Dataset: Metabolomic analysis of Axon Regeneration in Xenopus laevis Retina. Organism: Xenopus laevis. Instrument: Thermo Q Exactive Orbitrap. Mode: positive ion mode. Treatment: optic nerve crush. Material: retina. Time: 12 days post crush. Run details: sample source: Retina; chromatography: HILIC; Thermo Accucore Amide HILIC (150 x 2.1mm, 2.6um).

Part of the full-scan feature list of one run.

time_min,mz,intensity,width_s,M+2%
13.01,432.2799,2.9e5,4,-
13.01,685.3920,2.9e5,6,-
13.01,116.1436,2.9e5,4,-
13.01,479.0952,2.9e5,4,-
13.01,320.2945,2.8e5,4,-
13.01,270.3152,2.8e5,4,-
13.01,437.2353,2.8e5,6,-
13.01,195.1226,2.7e5,6,-
13.01,144.1383,2.6e5,4,-
13.01,320.2890,2.5e5,4,-
13.01,368.4247,2.5e5,4,-
13.01,106.0655,2.5e5,6,-
13.01,365.1569,2.4e5,4,-
13.01,173.0784,2.4e5,4,-
13.01,122.0966,2.4e5,4,-
13.01,196.1443,2.4e5,6,-
13.01,669.4179,2.3e5,6,-
13.01,233.2011,2.3e5,4,-
13.01,193.1812,2.3e5,4,-
13.01,214.2164,2.3e5,7,-
13.01,118.0864,2.3e5,4,-
13.01,389.2504,2.3e5,7,-
13.01,342.1016,2.2e5,4,-
13.01,312.3620,2.2e5,6,-
13.01,729.4179,2.2e5,7,-
13.01,278.2325,2.2e5,4,-
13.01,108.0578,2.2e5,5,-
13.01,259.1514,2.2e5,5,-
13.01,329.1931,2.2e5,5,-
13.01,199.0011,2.2e5,7,-
13.01,294.9387,2.2e5,7,-
13.01,278.0668,2.1e5,9,-
13.01,121.0164,2.1e5,6,-
13.01,294.2789,2.1e5,6,-
13.01,174.1851,2.1e5,6,-
13.01,117.1024,2.1e5,4,-
13.01,103.1315,2.1e5,4,-
13.01,327.2502,2.1e5,7,-
13.01,188.1644,2.1e5,7,-
13.01,169.1601,2.0e5,4,-
13.01,328.2326,2.0e5,4,-
13.01,391.1930,2.0e5,4,-
13.01,315.1774,2.0e5,4,-
13.01,136.1121,2.0e5,6,-
13.01,178.1225,2.0e5,4,-
13.01,94.0656,2.0e5,5,-
13.01,186.1852,1.9e5,4,-
13.01,155.1178,1.9e5,8,-
13.01,344.2944,1.9e5,7,-
13.01,108.0811,1.9e5,6,-
13.01,210.1334,1.9e5,4,-
13.01,310.2735,1.9e5,6,-
13.08,104.1072,1.2e6,4,-
13.08,74.0969,5.4e5,6,-
13.12,86.0969,1.4e6,6,-
13.12,102.0916,1.1e6,6,-
13.12,83.0609,2.6e5,4,-
13.12,79.9902,2.3e5,4,-
13.12,273.1665,2.3e5,6,-
13.15,74.0970,1.5e6,3,-
13.24,105.0426,8.2e5,4,-
13.24,88.1125,7.8e5,3,-
13.24,279.0928,7.5e5,4,2
13.24,332.3304,7.2e5,4,3
13.24,352.1817,6.9e5,4,3
13.24,144.9819,6.9e5,4,44
13.24,298.3098,5.1e5,4,2
13.24,282.3150,4.6e5,4,5
13.24,324.1505,4.2e5,4,-
13.24,113.1075,4.1e5,3,-
13.24,304.2992,4.0e5,4,2
13.24,263.0884,3.8e5,4,6
13.24,256.2993,3.6e5,4,-
13.24,102.1280,3.6e5,4,3
13.24,146.1174,2.9e5,4,3
13.24,83.0609,2.6e5,4,-
13.24,273.1667,2.5e5,4,-
13.24,300.3255,2.4e5,4,3
13.24,203.1751,2.3e5,4,-
13.24,79.9903,2.3e5,4,-
13.24,353.1446,2.2e5,4,3
13.24,277.1135,2.1e5,4,-
13.24,360.3617,2.0e5,4,-
13.25,74.0970,8.7e5,3,-
13.34,105.0425,9.8e5,4,-
13.34,102.0916,8.2e5,3,-
13.34,105.1106,2.9e5,4,-
13.34,83.0609,2.2e5,4,-
13.41,74.0969,5.1e5,6,-
13.45,217.1043,2.6e5,4,-
13.45,104.1091,1.9e5,5,-
13.48,256.2994,1.9e6,4,-
13.48,146.1174,1.8e6,3,2
13.48,83.0609,1.6e6,3,-
13.48,273.1668,1.5e6,4,-
13.48,102.1281,1.5e6,5,6
13.48,353.1447,1.3e6,4,3
13.48,324.1506,1.2e6,4,-
13.48,300.3256,1.2e6,4,-
13.48,132.1019,1.1e6,4,8
13.48,79.9903,1.1e6,4,-
13.48,277.1136,1.0e6,4,-
13.48,144.9820,9.5e5,4,44
13.48,360.3618,8.7e5,4,-
13.48,203.1752,7.4e5,4,-
13.48,296.2943,6.3e5,4,-
13.48,155.1443,6.2e5,4,-
13.48,331.2085,5.9e5,4,-
13.48,337.1458,5.5e5,3,-
13.48,118.1228,5.5e5,4,-
13.48,346.3099,5.5e5,4,-
13.48,279.0835,5.3e5,4,14
13.48,167.1541,4.6e5,4,24
13.48,215.1251,4.5e5,4,-
13.48,196.2058,4.3e5,4,-
13.48,313.1980,4.1e5,4,-
13.48,119.1180,4.0e5,4,-
13.48,125.1074,4.0e5,4,-
13.48,103.0951,4.0e5,4,-
13.48,305.1565,4.0e5,4,-
13.48,130.1590,3.9e5,4,-
13.48,111.0919,3.8e5,5,-
13.48,371.0916,3.6e5,4,-
13.48,261.1305,3.4e5,4,-
13.48,270.2787,3.2e5,4,-
13.48,312.2891,3.2e5,4,-
13.48,116.1072,3.2e5,4,-
13.48,255.1563,3.1e5,3,-
13.48,87.0922,3.0e5,4,-
13.48,330.3149,2.9e5,4,-
13.48,302.2837,2.7e5,4,-
13.48,280.2995,2.7e5,4,-
13.48,127.1230,2.7e5,3,-
13.48,318.2786,2.5e5,4,29
13.48,318.2917,2.5e5,4,45
13.48,254.2838,2.4e5,4,-
13.48,532.3836,2.4e5,4,-
13.48,182.1902,2.4e5,4,-
13.48,576.4098,2.4e5,4,-
13.48,349.1827,2.4e5,4,-
13.48,597.3390,2.4e5,4,-
13.48,193.1334,2.3e5,4,-
13.48,100.1125,2.3e5,5,-
13.48,160.1330,2.3e5,4,-
13.48,620.4358,2.3e5,4,-
13.48,493.3128,2.3e5,4,-
13.48,240.1802,2.2e5,4,-
13.48,139.1229,2.2e5,4,-
13.48,296.2427,2.2e5,4,-
13.48,95.0608,2.1e5,5,-
13.48,641.3652,2.1e5,4,-
13.48,387.0865,2.1e5,3,-
13.48,348.3254,2.1e5,4,27
13.48,153.1385,2.1e5,4,-
13.48,114.1279,2.0e5,4,-
13.48,488.3574,1.9e5,4,-
13.48,81.0453,1.9e5,5,-
13.48,226.9511,1.9e5,4,-
13.48,553.3130,1.9e5,4,-
13.55,102.0916,6.4e5,5,-
13.60,113.1076,1.7e6,3,-
13.60,263.0886,1.4e6,6,3
13.60,105.0427,1.4e6,4,-
13.60,146.1175,1.4e6,4,2
13.60,282.3151,1.3e6,7,5
13.60,102.1282,1.3e6,4,-
13.60,273.1669,1.2e6,6,-
13.60,256.2995,1.2e6,6,-
13.60,324.1509,1.0e6,4,2
13.60,144.9821,9.9e5,6,-
13.60,132.1020,8.2e5,4,6
13.60,353.1449,7.6e5,7,-
13.60,217.1046,6.2e5,4,-
13.60,203.1753,6.1e5,6,-
13.60,360.3619,5.4e5,7,-
13.60,337.1459,4.1e5,6,-
13.60,118.1228,4.0e5,6,-
13.60,125.1074,4.0e5,7,-
13.60,146.9802,3.9e5,12,-
13.60,155.1444,3.8e5,7,-
13.60,130.1591,3.7e5,4,-
13.60,215.1252,3.6e5,7,-
13.60,299.3134,3.3e5,7,-
13.60,119.1181,3.2e5,4,-
13.60,103.0951,3.2e5,6,-
13.60,196.2058,3.1e5,7,-
13.60,305.3028,2.9e5,7,-
13.60,167.1542,2.7e5,6,24
13.60,116.1072,2.6e5,6,-
13.60,240.1804,2.4e5,4,-
13.60,100.1125,2.4e5,6,-
13.60,193.1335,2.3e5,4,-
13.60,127.1231,2.3e5,4,-
13.60,182.1902,2.2e5,7,-
13.60,296.2429,2.2e5,6,-
13.60,153.1386,2.0e5,4,-
13.60,312.2892,2.0e5,7,-
13.60,139.1229,2.0e5,7,-
13.60,371.0918,2.0e5,7,-
13.60,255.1563,2.0e5,7,-
13.66,298.3100,1.7e6,7,-
13.66,304.2994,1.3e6,7,-
13.66,113.1075,1.1e6,3,-
13.66,83.0609,9.0e5,4,-
13.66,79.9902,8.7e5,3,-
13.66,277.1137,6.7e5,7,-
13.66,300.3257,6.5e5,7,-
13.66,75.1004,5.1e5,7,-
13.66,296.2944,4.0e5,7,-
13.66,331.2086,3.9e5,6,-
13.66,279.0836,3.5e5,7,-
13.66,111.0919,3.3e5,7,-
13.66,313.1981,3.2e5,7,-
13.66,346.3099,3.1e5,6,-
13.66,261.1305,3.1e5,6,-
13.66,305.1567,2.3e5,7,-
13.66,620.4359,2.1e5,4,-
13.66,330.3148,2.1e5,4,-
13.66,106.0459,2.0e5,4,-
13.66,597.3388,1.9e5,4,-
13.66,81.0453,1.9e5,4,-
13.66,576.4099,1.9e5,6,-
13.66,354.1482,1.9e5,7,-
13.67,74.0968,6.4e5,3,-
13.78,86.0969,1.8e6,4,-
13.80,102.0917,1.9e6,4,2
13.81,102.1281,7.3e5,5,-
13.83,88.1126,1.7e6,5,-
13.83,332.3306,1.6e6,5,3
13.83,105.1106,1.4e6,5,-
13.83,352.1819,1.3e6,5,3
13.83,298.3100,1.2e6,5,-
13.83,279.0929,1.1e6,5,-
13.83,113.1076,1.1e6,5,-
13.83,263.0886,9.5e5,5,5
13.83,304.2994,9.0e5,5,2
13.83,282.3151,8.8e5,5,5
13.83,273.1668,8.8e5,5,-
13.83,83.0609,8.2e5,4,-
13.83,146.1174,7.6e5,5,-
13.83,256.2995,7.5e5,5,-
13.83,79.9903,6.8e5,4,-
13.83,324.1507,6.0e5,5,2
13.83,353.1448,6.0e5,5,-
13.83,132.1019,5.4e5,5,-
13.83,277.1137,4.5e5,5,-
13.83,217.1044,4.5e5,5,-
13.83,360.3619,4.2e5,5,-
13.83,300.3257,4.0e5,5,-
13.83,203.1752,3.2e5,6,-
13.83,331.2086,3.0e5,5,-
13.83,125.1074,3.0e5,5,-
13.83,313.1980,2.9e5,5,-
13.83,337.1459,2.9e5,5,-
13.83,111.0919,2.8e5,5,-
13.83,296.2944,2.7e5,5,-
13.83,279.0836,2.4e5,5,10
13.83,130.1590,2.3e5,5,-
13.83,118.1228,2.2e5,5,-
13.83,215.1252,2.2e5,6,-
13.83,346.3100,2.1e5,4,-
13.83,155.1444,2.1e5,5,-
13.83,261.1305,2.0e5,5,-
13.83,305.1566,2.0e5,5,-
13.92,86.0968,1.3e6,4,-
13.92,102.0916,7.4e5,4,-
13.95,132.1020,1.8e6,3,-
13.95,353.1451,1.4e6,3,-
13.95,83.0610,1.4e6,3,-
13.95,300.3259,1.3e6,3,-
13.95,324.1510,1.2e6,3,-
13.95,277.1140,1.2e6,3,-
13.95,217.1046,1.2e6,3,-
13.95,111.0920,1.0e6,3,-
13.95,125.1075,1.0e6,3,-
13.95,360.3622,1.0e6,3,-
13.95,144.9821,8.4e5,4,43
13.95,103.0952,8.4e5,3,-
13.95,95.0609,8.2e5,3,-
13.95,203.1754,8.1e5,3,-
13.95,118.1229,7.8e5,3,-
13.95,155.1445,7.0e5,3,-
13.95,313.1983,6.9e5,3,-
13.95,331.2088,6.9e5,3,-
13.95,296.2946,6.7e5,3,-
13.95,100.1126,6.5e5,3,-
13.95,130.1591,6.4e5,3,-
13.95,261.1307,6.3e5,3,-
13.95,337.1461,6.1e5,3,-
13.95,279.0838,6.1e5,3,-
13.95,79.9904,6.0e5,4,-
13.95,346.3102,5.9e5,3,-
13.95,116.1073,5.4e5,3,-
13.95,305.1568,5.2e5,3,-
13.95,167.1543,5.1e5,3,-
13.95,119.1182,5.0e5,3,-
13.95,127.1232,4.8e5,3,-
13.95,196.2060,4.4e5,3,-
13.95,97.0765,4.3e5,3,-
13.95,139.1230,4.3e5,3,-
13.95,215.1254,4.1e5,3,-
13.95,89.1160,4.0e5,5,-
13.95,371.0921,3.8e5,3,-
13.95,101.1079,3.7e5,5,-
13.95,312.2894,3.7e5,3,-
13.95,153.1386,3.4e5,3,-
13.95,114.1280,3.3e5,3,-
13.95,597.3398,3.3e5,3,-
13.95,270.2790,3.2e5,3,-
13.95,576.4105,3.2e5,3,-
13.95,641.3659,3.2e5,5,-
13.95,493.3132,3.1e5,3,-
13.95,255.1566,3.1e5,3,-
13.95,182.1904,3.1e5,3,-
13.95,330.3153,3.0e5,3,-
13.95,226.9514,3.0e5,3,-
13.95,620.4366,2.9e5,3,-
13.95,349.1831,2.9e5,3,-
13.95,254.2841,2.9e5,3,-
13.95,318.2920,2.9e5,5,-
13.95,532.3842,2.8e5,3,-
13.95,553.3136,2.8e5,3,-
13.95,141.1386,2.8e5,3,-
13.95,193.1335,2.7e5,4,-
13.95,280.2998,2.7e5,3,-
13.95,537.3396,2.7e5,3,-
13.95,302.2841,2.6e5,4,-
13.95,202.1801,2.6e5,5,-
13.95,160.1332,2.5e5,3,-
13.95,318.2790,2.4e5,3,-
13.95,685.3921,2.4e5,5,-
13.95,387.0869,2.3e5,3,-
13.95,581.3658,2.3e5,5,-
13.95,108.0579,2.3e5,5,-
13.95,81.0454,2.2e5,3,-
13.95,123.0793,2.2e5,3,-
13.95,251.1852,2.1e5,3,-
13.95,664.4629,2.0e5,3,-
13.95,158.1539,2.0e5,3,-
13.95,495.0903,2.0e5,5,-
13.95,240.1804,2.0e5,4,-
13.95,308.2430,2.0e5,3,-
13.95,365.1571,2.0e5,3,-
13.95,625.3920,1.9e5,3,-
13.95,108.0811,1.9e5,3,-
13.95,314.3051,1.9e5,3,-
13.95,90.0919,1.8e5,3,-
14.01,86.0968,4.8e5,4,-
14.04,352.1817,1.1e6,4,-
14.04,279.0928,1.0e6,4,-
14.04,332.3304,8.5e5,3,-
14.04,113.1075,7.1e5,4,-
14.04,298.3099,6.4e5,4,-
14.04,273.1666,5.2e5,3,-
14.04,263.0884,5.0e5,4,-
14.04,304.2992,4.9e5,4,-
14.04,282.3149,4.7e5,4,-
14.04,324.1505,4.5e5,4,-
14.04,144.9820,4.5e5,4,-
14.04,146.1174,4.3e5,3,-
14.04,132.1018,3.7e5,3,-
14.04,256.2994,3.5e5,4,-
14.04,353.1446,3.2e5,4,-
14.04,125.1073,2.4e5,4,-
14.04,203.1751,2.4e5,3,-
14.04,217.1043,2.3e5,3,-
14.04,300.3255,2.2e5,4,-
14.04,360.3616,2.1e5,3,-
14.04,337.1457,1.9e5,4,-
14.04,215.1251,1.9e5,4,-
14.06,102.0916,1.1e6,4,-
14.06,88.1125,5.3e5,4,-
14.06,102.1280,2.2e5,4,-
14.06,79.9902,1.8e5,4,-
14.13,79.9902,6.8e5,4,-
14.18,337.1459,1.8e6,3,-
14.18,118.1228,1.7e6,3,-
14.18,203.1753,1.6e6,3,-
14.18,331.2086,1.6e6,3,-
14.18,95.0608,1.6e6,4,-
14.18,313.1981,1.4e6,3,-
14.18,100.1125,1.4e6,4,-
14.18,279.0835,1.3e6,3,-
14.18,296.2944,1.3e6,3,-
14.18,104.1088,1.3e6,5,-
14.18,144.9820,1.2e6,4,-
14.18,261.1306,1.2e6,3,-
14.18,155.1444,1.2e6,3,-
14.18,305.1566,1.1e6,3,-
14.18,130.1590,1.1e6,3,-
14.18,346.3099,1.1e6,3,-
14.18,116.1072,1.1e6,3,-
14.18,167.1542,1.1e6,3,-
14.18,97.0765,1.1e6,4,-
14.18,196.2058,1.1e6,3,-
14.18,139.1229,1.0e6,3,-
14.18,127.1230,9.8e5,3,-
14.18,89.1159,9.8e5,3,-
14.18,101.1078,9.1e5,5,-
14.18,215.1252,8.9e5,3,-
